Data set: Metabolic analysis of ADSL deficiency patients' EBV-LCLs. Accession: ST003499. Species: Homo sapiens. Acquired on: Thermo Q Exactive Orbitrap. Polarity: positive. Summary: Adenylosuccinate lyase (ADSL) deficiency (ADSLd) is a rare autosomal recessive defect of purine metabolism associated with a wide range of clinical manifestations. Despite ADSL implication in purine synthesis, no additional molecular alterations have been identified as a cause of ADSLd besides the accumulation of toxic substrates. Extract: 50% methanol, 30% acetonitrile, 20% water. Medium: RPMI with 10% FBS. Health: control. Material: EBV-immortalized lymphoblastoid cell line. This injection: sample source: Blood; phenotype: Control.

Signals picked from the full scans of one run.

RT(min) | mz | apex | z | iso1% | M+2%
9.88 | 164.930 | 1.1e5 | - | - | -
9.90 | 98.984 | 2.9e5 | - | - | -
9.90 | 92.016 | 2.1e5 | - | - | -
9.90 | 187.108 | 1.8e5 | - | - | -
9.90 | 488.235 | 1.7e5 | - | - | -
9.90 | 202.107 | 1.7e5 | - | - | -
9.90 | 259.955 | 1.5e5 | - | - | -
9.90 | 272.150 | 1.3e5 | - | - | -
9.90 | 144.102 | 1.2e5 | - | - | -
9.90 | 175.108 | 1.1e5 | - | - | -
9.90 | 162.112 | 1.1e5 | - | - | -
9.90 | 237.911 | 1.0e5 | - | - | -
9.90 | 174.076 | 9.0e4 | - | - | -
9.90 | 247.128 | 8.5e4 | - | - | -
9.92 | 193.984 | 3.8e5 | - | - | -
9.92 | 153.991 | 3.3e5 | - | - | -
9.92 | 234.918 | 1.8e5 | - | - | -
9.92 | 382.200 | 1.3e5 | - | - | -
9.92 | 156.102 | 1.3e5 | - | - | -
9.92 | 156.096 | 1.3e5 | - | - | -
9.92 | 212.012 | 1.2e5 | - | - | -
9.92 | 231.134 | 1.2e5 | - | - | -
9.92 | 199.108 | 1.1e5 | - | - | -
9.92 | 306.181 | 1.1e5 | - | - | -
9.92 | 212.181 | 1.0e5 | - | - | -
9.92 | 246.133 | 1.0e5 | - | - | -
9.92 | 264.159 | 9.9e4 | - | - | -
9.92 | 296.150 | 9.7e4 | - | - | -
9.92 | 295.166 | 9.7e4 | - | - | -
9.92 | 168.123 | 9.4e4 | - | - | -
9.94 | 405.200 | 2.5e5 | - | - | -
9.94 | 203.103 | 1.5e5 | - | - | -
9.94 | 185.128 | 1.2e5 | - | - | -
9.94 | 228.269 | 1.1e5 | - | - | -
9.94 | 172.110 | 1.1e5 | - | - | -
9.94 | 309.129 | 1.1e5 | - | - | -
9.94 | 178.071 | 1.1e5 | - | - | -
9.94 | 215.103 | 9.4e4 | - | - | -
9.94 | 256.059 | 9.1e4 | - | - | -
9.94 | 74.060 | 9.0e4 | - | - | -
9.96 | 88.076 | 1.1e6 | - | - | -
9.96 | 111.055 | 7.9e5 | - | - | -
9.96 | 108.056 | 5.3e5 | - | - | -
9.96 | 261.121 | 2.4e5 | - | - | -
9.96 | 111.075 | 2.2e5 | - | - | -
9.96 | 156.070 | 2.1e5 | - | - | -
9.96 | 139.050 | 1.8e5 | - | - | -
9.96 | 365.079 | 1.8e5 | - | - | -
9.96 | 172.097 | 1.8e5 | - | - | -
9.96 | 228.123 | 1.5e5 | - | - | -
9.96 | 170.081 | 1.5e5 | - | - | -
9.96 | 144.066 | 1.3e5 | - | - | -
9.96 | 168.066 | 1.2e5 | - | - | -
9.96 | 156.057 | 1.2e5 | - | - | -
9.96 | 350.121 | 1.2e5 | - | - | -
9.96 | 180.159 | 1.1e5 | - | - | -
9.96 | 155.081 | 1.0e5 | - | - | -
9.96 | 166.086 | 9.8e4 | - | - | -
9.96 | 170.092 | 9.7e4 | - | - | -
9.96 | 186.113 | 9.7e4 | - | - | -
9.96 | 432.068 | 9.5e4 | - | - | -
9.96 | 212.112 | 9.2e4 | - | - | -
9.96 | 254.140 | 9.0e4 | - | - | -
9.96 | 226.069 | 8.8e4 | - | - | -
9.96 | 212.178 | 8.7e4 | - | - | -
9.98 | 139.018 | 9.4e5 | - | - | -
9.98 | 120.066 | 6.7e5 | - | - | -
9.98 | 251.000 | 4.2e5 | - | - | -
9.98 | 212.087 | 2.9e5 | - | - | -
9.98 | 252.997 | 2.4e5 | - | - | -
9.98 | 424.363 | 1.9e5 | - | - | -
9.98 | 202.180 | 1.9e5 | - | - | -
9.98 | 130.159 | 1.8e5 | - | - | -
9.98 | 391.284 | 1.5e5 | - | - | -
9.98 | 167.082 | 1.4e5 | - | - | -
9.98 | 170.118 | 1.4e5 | - | - | -
9.98 | 213.123 | 1.4e5 | - | - | -
9.98 | 332.999 | 1.4e5 | - | - | -
9.98 | 193.095 | 1.2e5 | - | - | -
9.98 | 174.113 | 1.1e5 | - | - | -
9.98 | 123.092 | 1.0e5 | - | - | -
9.98 | 206.140 | 9.5e4 | - | - | -
9.98 | 130.123 | 9.2e4 | - | - | -
9.98 | 204.123 | 8.7e4 | - | - | -
10.00 | 252.144 | 4.7e5 | - | - | -
10.00 | 180.044 | 3.2e5 | - | - | -
10.00 | 256.165 | 2.3e5 | - | - | -
10.00 | 164.067 | 2.3e5 | - | - | -
10.00 | 298.097 | 1.3e5 | - | - | -
10.00 | 232.118 | 1.2e5 | - | - | -
10.00 | 271.166 | 1.1e5 | - | - | -
10.00 | 468.389 | 1.1e5 | - | - | -
10.00 | 170.129 | 1.0e5 | - | - | -
10.00 | 229.118 | 1.0e5 | - | - | -
10.00 | 110.060 | 9.7e4 | - | - | -
10.00 | 610.183 | 9.6e4 | - | - | -
10.00 | 225.123 | 9.5e4 | - | - | -
10.00 | 275.258 | 8.6e4 | - | - | -
10.02 | 130.086 | 2.7e5 | - | - | -
10.02 | 163.054 | 1.8e5 | - | - | -
